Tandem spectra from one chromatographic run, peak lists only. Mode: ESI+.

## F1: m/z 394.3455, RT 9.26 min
# peak_mz	rel. int.
107.009	1680
123.940	1680
151.023	1417
158.961	1549
184.884	1496
226.952	5590
257.961	1522
263.004	1417
306.904	1942
311.308	1549
335.171	1654
346.799	1365
347.792	1312
394.347	9999

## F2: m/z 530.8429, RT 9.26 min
# peak_mz	rel. int.
158.963	4128
184.892	3371
189.162	3952
226.952	9999
237.981	3430
268.110	3198
294.945	6279
296.877	3488
315.958	4187
339.750	3198
362.968	3371
377.217	3603
424.806	3371
528.280	3547

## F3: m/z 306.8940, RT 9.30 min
# peak_mz	rel. int.
90.982	6560
140.994	7964
158.969	6247
165.174	9529
200.873	5778
203.998	4060
207.116	6091
214.863	7343
223.117	3437
246.167	6873
249.111	6247
272.873	6404
301.913	7499
305.173	9999

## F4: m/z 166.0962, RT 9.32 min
# peak_mz	rel. int.
109.071	989
124.087	9394
125.068	3571
149.061	2197
149.078	2966
166.098	9999

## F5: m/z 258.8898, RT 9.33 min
# peak_mz	rel. int.
90.978	9999
145.814	2837
158.962	3879
171.944	2239
191.895	2536
201.076	3432
212.884	4401
217.136	4553
237.895	2239
241.141	3508
257.112	4253

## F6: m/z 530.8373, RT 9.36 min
# peak_mz	rel. int.
90.982	2464
107.085	2279
158.962	4836
188.968	2883
226.949	9999
256.873	3022
315.961	2232
345.207	2418
352.814	2418
360.945	2605
378.824	3069
394.858	2512
396.103	2697
462.104	2186

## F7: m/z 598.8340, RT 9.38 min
# peak_mz	rel. int.
158.973	2624
166.090	2398
184.887	2715
200.949	2489
203.060	2805
216.168	2624
226.953	9999
230.980	2489
294.952	2534
362.936	5429
428.933	2444
472.884	2624
589.911	3257
596.388	4523

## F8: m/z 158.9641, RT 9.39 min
# peak_mz	rel. int.
90.977	9999
91.982	2666
131.093	2031
151.985	1301

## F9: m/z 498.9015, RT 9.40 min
# peak_mz	rel. int.
127.151	3989
132.984	3169
135.099	3005
158.968	5683
184.882	3606
216.925	3115
226.952	9999
276.163	3442
293.053	3662
296.870	3115
362.931	4809
430.930	6176
449.778	3442
496.380	4206

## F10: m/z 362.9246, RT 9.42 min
# peak_mz	rel. int.
90.976	4636
91.980	1992
123.078	2298
158.964	9999
163.089	2337
168.043	1954
180.878	2644
184.983	2605
190.899	1915
226.951	6625
227.962	2221
228.954	1877
231.956	2069
347.321	1723

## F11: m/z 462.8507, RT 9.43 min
# peak_mz	rel. int.
90.972	4868
133.087	3750
158.967	7499
184.878	4013
185.882	3816
200.895	3156
226.950	9999
239.163	4211
250.994	3156
258.897	3288
294.945	3354
394.825	3354
394.863	3881
461.267	3156

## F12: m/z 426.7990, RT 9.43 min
# peak_mz	rel. int.
90.979	7469
104.997	5824
172.933	9492
185.895	6708
190.016	7469
229.956	6835
244.843	5824
258.011	6962
277.089	8731
298.867	5951
386.172	5697
395.205	6835
424.260	5697
425.279	9999

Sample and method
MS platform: maXis
Sample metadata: method: C18 reverse phase, ESI positive, maXis Impact HD; run type: blank
Study: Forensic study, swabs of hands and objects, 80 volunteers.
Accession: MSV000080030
